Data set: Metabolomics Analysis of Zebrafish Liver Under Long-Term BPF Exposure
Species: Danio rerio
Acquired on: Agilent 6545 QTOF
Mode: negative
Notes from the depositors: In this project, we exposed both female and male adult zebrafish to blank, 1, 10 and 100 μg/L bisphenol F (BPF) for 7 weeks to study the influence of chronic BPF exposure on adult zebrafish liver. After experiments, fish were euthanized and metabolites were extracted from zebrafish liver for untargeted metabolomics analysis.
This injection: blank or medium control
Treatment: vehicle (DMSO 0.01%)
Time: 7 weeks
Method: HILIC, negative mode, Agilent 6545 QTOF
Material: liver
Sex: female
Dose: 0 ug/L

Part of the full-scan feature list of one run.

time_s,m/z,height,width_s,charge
111,524.3,2.4e3,3,-
111,582.3,2.3e3,4,-
111,115.0,1.4e3,3,-
111,217.0,9.3e2,4,-
111,230.0,7.8e2,4,-
112,547.3,3.3e4,5,1
112,121.0,1.9e4,4,-
112,452.3,7.0e3,4,-
112,597.3,2.2e3,3,-
112,619.3,2.1e3,4,-
112,248.1,1.6e3,5,-
112,617.3,1.5e3,4,-
112,101.1,1.5e3,4,-
112,545.3,1.4e3,5,-
112,115.1,1.3e3,7,-
113,514.3,2.0e5,4,1
113,91.0,8.5e3,129,-
113,305.1,2.5e3,6,-
113,236.1,2.4e3,5,-
113,264.1,1.7e3,4,-
113,246.0,1.3e3,5,-
113,384.2,1.1e3,4,-
113,305.6,8.5e2,4,-
114,688.2,4.7e3,4,-
114,721.3,1.3e3,4,-
114,192.0,6.7e2,4,-
115,224.1,7.8e2,5,-
116,275.6,2.2e4,7,1
116,556.4,6.7e3,6,1
116,276.1,5.6e3,7,1
116,362.6,3.2e3,7,1
116,363.1,1.3e3,6,1
116,401.6,1.1e3,6,1
117,730.3,2.5e3,7,-
118,96.0,3.4e3,152,-
118,341.1,9.3e2,7,-
120,134.0,2.3e3,8,-
120,281.1,1.1e3,7,-
122,212.0,1.5e3,8,-
122,250.1,7.6e2,10,-
123,498.3,6.6e3,9,1
123,77.0,3.6e3,150,-
123,280.1,3.6e3,11,1
124,672.3,2.7e3,9,1
124,215.0,8.9e2,9,-
124,249.1,8.6e2,7,-
124,560.9,6.8e2,130,-
125,639.3,1.6e3,13,1
125,237.1,6.9e2,11,-
126,465.3,2.6e3,13,1
127,95.0,8.9e4,151,-
129,311.2,1.1e3,118,-
129,325.2,8.8e2,117,-
131,177.0,7.2e2,10,-
132,234.1,2.0e4,11,1
132,408.0,5.0e3,12,1
132,145.0,1.6e3,9,-
132,115.1,7.0e2,23,-
133,445.2,8.0e2,12,-
133,486.0,7.7e2,12,-
134,111.0,8.1e2,7,-
135,318.5,9.6e2,11,-
135,228.1,9.5e2,12,-
136,231.6,7.2e3,11,1
136,111.0,1.6e3,9,-
136,232.1,1.4e3,13,-
136,407.3,7.8e2,16,-
138,83.0,7.4e2,25,-
139,87.0,6.9e2,38,-
140,267.0,4.7e3,9,1
140,270.0,9.2e2,10,-
141,476.8,1.5e3,126,-
143,210.0,1.7e3,11,-
143,258.9,1.2e3,132,-
143,439.9,8.0e2,48,-
144,185.0,1.2e3,13,-
145,413.9,1.1e3,48,-
148,414.9,5.1e3,126,1
148,224.5,2.5e3,13,1
148,370.9,6.9e2,50,-
149,103.0,1.7e3,11,-
149,208.9,1.2e3,53,-
149,208.0,7.4e2,10,-
149,237.1,7.2e2,69,-
150,336.9,1.6e4,49,-
150,492.9,1.2e3,125,-
150,292.9,9.7e2,50,-
150,225.0,7.2e2,15,-
151,395.9,9.5e2,51,-
151,596.8,8.6e2,123,-
152,335.9,2.9e3,127,-
152,416.9,9.6e2,125,1
153,474.8,6.3e3,125,1
153,189.0,3.3e3,10,-
153,97.0,2.5e3,137,-
153,517.9,9.5e2,123,-
156,396.9,4.4e3,49,-
156,350.2,7.8e2,14,-
157,473.8,1.5e3,124,-
157,398.9,8.5e2,50,-
159,338.9,1.9e3,50,-
160,115.1,7.1e2,7,-
161,189.0,1.0e3,12,-
162,195.0,8.3e2,13,-
165,258.0,1.4e3,10,-
167,236.0,1.1e3,11,-
170,134.0,2.0e3,12,-
170,220.1,8.8e2,16,-
170,101.0,6.7e2,13,-
175,357.1,9.6e3,14,1
178,91.0,1.1e3,11,-
179,117.0,2.3e3,15,-
181,263.0,8.9e3,12,1
181,221.0,4.4e3,14,1
183,395.0,1.0e3,16,-
185,166.0,6.8e3,13,1
186,440.9,1.6e3,124,-
187,518.8,2.2e3,124,-
188,196.0,1.0e3,4,-
190,111.0,7.6e2,11,-
192,196.0,3.7e3,4,-
192,343.1,2.2e3,16,1
196,384.0,8.1e2,13,-
197,210.0,1.6e4,14,1
197,196.0,7.1e3,9,-
199,519.8,8.1e2,75,-
200,115.1,6.7e2,62,-
203,103.0,1.4e3,16,-
203,197.0,9.6e2,15,-
204,305.0,2.7e3,13,1
206,237.1,6.6e2,52,-
207,397.9,1.1e3,75,-
207,289.0,7.8e2,16,-
208,271.0,1.2e3,15,-
209,89.0,1.5e4,14,1
211,392.1,2.0e3,16,1
211,400.1,7.6e2,15,-
212,218.1,4.7e3,16,-
212,166.1,2.2e3,157,-
212,389.1,1.6e3,16,-
214,250.1,1.1e3,18,-
217,177.0,1.3e3,17,-
219,145.0,8.9e2,17,-
221,169.0,1.3e3,16,-
224,160.1,1.4e3,21,-
228,152.0,5.2e3,17,-
228,194.9,1.7e3,201,-
229,227.0,1.3e3,22,-
231,137.9,8.4e2,123,-
231,163.0,7.0e2,125,-
233,135.9,1.8e3,125,-
233,355.0,1.2e3,22,1
233,99.0,1.0e3,32,-
234,391.0,6.9e2,25,-
234,113.0,6.8e2,36,-
235,373.0,2.5e3,21,1
235,164.1,2.4e3,16,1
235,546.9,1.5e3,20,1
235,129.0,1.3e3,46,-
235,338.0,1.2e3,16,-
236,450.9,6.7e2,21,-
237,269.1,1.3e3,19,-
243,116.1,3.9e3,10,-
243,149.0,9.7e2,20,-
244,178.1,8.1e3,10,1
244,162.1,1.1e3,8,-
247,173.0,1.1e3,34,-
249,130.1,1.1e4,10,1
249,135.0,7.0e3,9,1
249,304.1,4.0e3,10,1
249,449.0,3.2e3,11,1
250,267.1,1.0e4,8,1
250,448.0,7.8e2,9,-
251,160.1,1.8e3,9,-
251,158.1,1.4e3,11,-
251,202.1,9.7e2,10,-
251,623.0,9.5e2,10,1
251,264.1,6.8e2,10,-
252,545.3,7.2e2,8,-
253,332.1,6.7e2,16,-
255,97.0,1.5e3,25,-
258,415.9,1.2e3,23,-
259,475.8,1.4e3,23,-
259,320.1,7.4e2,12,-
265,126.0,2.0e3,11,-
267,127.0,3.1e3,23,-
267,80.0,2.1e3,22,-
267,317.0,1.6e3,25,-
267,300.0,1.1e3,23,-
269,376.9,2.2e3,23,-
272,141.0,1.3e3,32,-
273,238.1,1.1e3,7,-
274,91.0,1.9e3,17,-
274,308.1,1.5e3,6,-
276,125.0,1.3e5,22,1
276,299.0,8.1e3,22,-
276,301.0,8.7e2,24,-
277,128.0,6.8e3,6,1
277,302.0,2.0e3,7,-
277,322.1,9.9e2,5,-
